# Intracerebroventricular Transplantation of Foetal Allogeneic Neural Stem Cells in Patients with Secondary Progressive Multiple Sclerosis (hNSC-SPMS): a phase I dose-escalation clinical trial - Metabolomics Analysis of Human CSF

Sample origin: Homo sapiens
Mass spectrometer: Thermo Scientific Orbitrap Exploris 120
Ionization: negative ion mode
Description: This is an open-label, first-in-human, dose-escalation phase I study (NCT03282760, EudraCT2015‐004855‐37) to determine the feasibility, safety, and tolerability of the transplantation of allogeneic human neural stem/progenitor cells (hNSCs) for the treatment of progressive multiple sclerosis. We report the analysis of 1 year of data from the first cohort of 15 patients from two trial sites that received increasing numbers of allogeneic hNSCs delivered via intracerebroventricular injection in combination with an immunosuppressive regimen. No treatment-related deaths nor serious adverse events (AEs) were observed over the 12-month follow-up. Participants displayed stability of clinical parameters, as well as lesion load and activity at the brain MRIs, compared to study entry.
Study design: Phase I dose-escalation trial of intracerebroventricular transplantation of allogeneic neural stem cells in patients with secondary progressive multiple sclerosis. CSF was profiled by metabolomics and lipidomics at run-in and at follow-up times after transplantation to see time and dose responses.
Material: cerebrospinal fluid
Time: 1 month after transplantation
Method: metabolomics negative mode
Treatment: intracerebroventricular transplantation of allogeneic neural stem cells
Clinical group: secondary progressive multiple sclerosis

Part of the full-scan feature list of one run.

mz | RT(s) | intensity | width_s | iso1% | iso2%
535.098 | 225 | 2.0e5 | 2 | - | -
803.160 | 225 | 1.4e5 | 4 | - | -
112.955 | 225 | 1.4e5 | 5 | - | -
445.239 | 225 | 1.3e5 | 6 | - | -
159.942 | 225 | 9.8e4 | 5 | - | -
311.117 | 225 | 8.4e4 | 2 | - | -
210.044 | 225 | 8.3e4 | 2 | - | -
267.233 | 225 | 8.2e4 | 3 | - | -
112.015 | 225 | 6.8e4 | 4 | - | -
341.174 | 225 | 7.7e5 | 3 | 13 | 33
473.385 | 225 | 6.6e5 | 3 | 24 | -
417.341 | 225 | 6.4e5 | 4 | 35 | -
685.115 | 225 | 5.4e5 | 2 | 44 | 29
593.373 | 225 | 4.9e5 | 8 | 43 | -
365.164 | 225 | 4.9e5 | 5 | - | -
425.185 | 225 | 4.2e5 | 4 | 23 | -
329.288 | 225 | 3.5e5 | 2 | 25 | -
449.295 | 225 | 2.6e5 | 3 | 19 | -
607.202 | 225 | 2.4e5 | 1 | - | -
520.394 | 225 | 2.3e5 | 3 | - | -
512.362 | 225 | 2.1e5 | 4 | - | -
721.093 | 225 | 2.1e5 | 2 | 56 | 73
241.217 | 225 | 2.0e5 | 15 | - | -
817.158 | 225 | 1.9e5 | 4 | 71 | 56
237.098 | 225 | 1.6e5 | 4 | - | -
371.138 | 225 | 1.5e5 | 6 | - | -
117.056 | 225 | 1.4e5 | 5 | - | -
536.406 | 225 | 1.3e5 | 2 | - | -
516.391 | 225 | 1.2e5 | 3 | - | -
337.236 | 225 | 1.2e5 | 4 | - | -
585.528 | 225 | 1.1e5 | 3 | - | -
954.123 | 225 | 1.0e5 | 4 | 70 | -
611.330 | 225 | 1.0e5 | 4 | - | -
819.136 | 225 | 1.0e5 | 3 | - | -
449.061 | 225 | 9.4e4 | 2 | - | -
588.342 | 225 | 8.7e4 | 2 | - | -
721.146 | 225 | 8.6e4 | 2 | - | -
933.129 | 225 | 8.1e4 | 3 | - | -
177.056 | 225 | 8.0e4 | 3 | - | -
467.232 | 225 | 7.4e4 | 2 | - | -
87.009 | 225 | 5.2e5 | 4 | - | -
248.080 | 225 | 4.4e5 | 5 | - | -
253.217 | 225 | 3.1e5 | 4 | 25 | -
617.482 | 225 | 2.8e5 | 3 | 44 | -
285.083 | 225 | 2.5e5 | 3 | - | -
121.030 | 225 | 2.1e5 | 4 | - | -
281.249 | 225 | 2.0e5 | 5 | 30 | -
163.040 | 225 | 1.6e5 | 3 | - | -
217.854 | 225 | 1.5e5 | 6 | - | -
453.271 | 225 | 1.2e5 | 4 | - | -
102.020 | 225 | 1.2e5 | 2 | - | -
300.044 | 225 | 1.1e5 | 3 | - | -
561.438 | 225 | 1.0e5 | 2 | - | -
187.072 | 225 | 9.7e4 | 2 | - | -
579.357 | 225 | 9.6e4 | 2 | - | -
201.957 | 225 | 9.3e4 | 4 | - | -
562.397 | 225 | 9.0e4 | 1 | - | -
165.056 | 225 | 8.0e4 | 2 | - | -
743.194 | 225 | 8.0e4 | 6 | - | -
245.103 | 225 | 7.2e4 | 2 | - | -
672.149 | 225 | 6.8e4 | 4 | - | -
485.271 | 225 | 6.8e4 | 2 | - | -
744.195 | 225 | 6.7e4 | 2 | - | -
130.931 | 225 | 6.3e4 | 3 | - | -
729.087 | 225 | 6.2e4 | 4 | - | -
645.130 | 225 | 7.9e5 | 4 | 61 | 72
701.594 | 225 | 5.2e5 | 8 | - | -
170.007 | 225 | 2.6e5 | 2 | - | -
256.846 | 225 | 2.4e5 | 5 | - | -
115.040 | 225 | 2.3e5 | 8 | - | -
240.081 | 225 | 2.2e5 | 3 | - | -
581.140 | 225 | 1.6e5 | 4 | 52 | -
366.217 | 225 | 1.3e5 | 2 | - | -
163.061 | 225 | 1.2e5 | 2 | - | -
161.100 | 225 | 1.2e5 | 2 | - | -
313.115 | 225 | 9.6e4 | 3 | - | -
207.106 | 225 | 9.2e4 | 3 | - | -
201.077 | 225 | 8.8e4 | 4 | - | -
300.102 | 225 | 7.9e4 | 4 | - | -
201.088 | 225 | 7.6e4 | 2 | - | -
132.030 | 225 | 7.1e4 | 2 | - | -
95.952 | 225 | 6.1e4 | 2 | - | -
128.035 | 226 | 1.2e6 | 1 | - | -
669.175 | 226 | 9.6e5 | 2 | 57 | 39
371.066 | 226 | 2.6e5 | 3 | - | -
129.056 | 226 | 2.6e5 | 6 | - | -
896.155 | 226 | 2.2e5 | 8 | - | -
403.306 | 226 | 2.1e5 | 5 | 40 | -
656.160 | 226 | 1.7e5 | 3 | - | -
241.074 | 226 | 1.7e5 | 5 | - | -
509.118 | 226 | 1.6e5 | 4 | - | -
185.043 | 226 | 1.4e5 | 2 | - | -
657.156 | 226 | 1.3e5 | 2 | - | -
227.041 | 226 | 1.3e5 | 4 | - | -
210.038 | 226 | 1.2e5 | 1 | - | -
351.221 | 226 | 1.2e5 | 2 | - | -
653.459 | 226 | 1.1e5 | 2 | - | -
156.001 | 226 | 1.1e5 | 3 | - | -
140.986 | 226 | 9.8e4 | 3 | - | -
171.066 | 226 | 9.5e4 | 3 | - | -
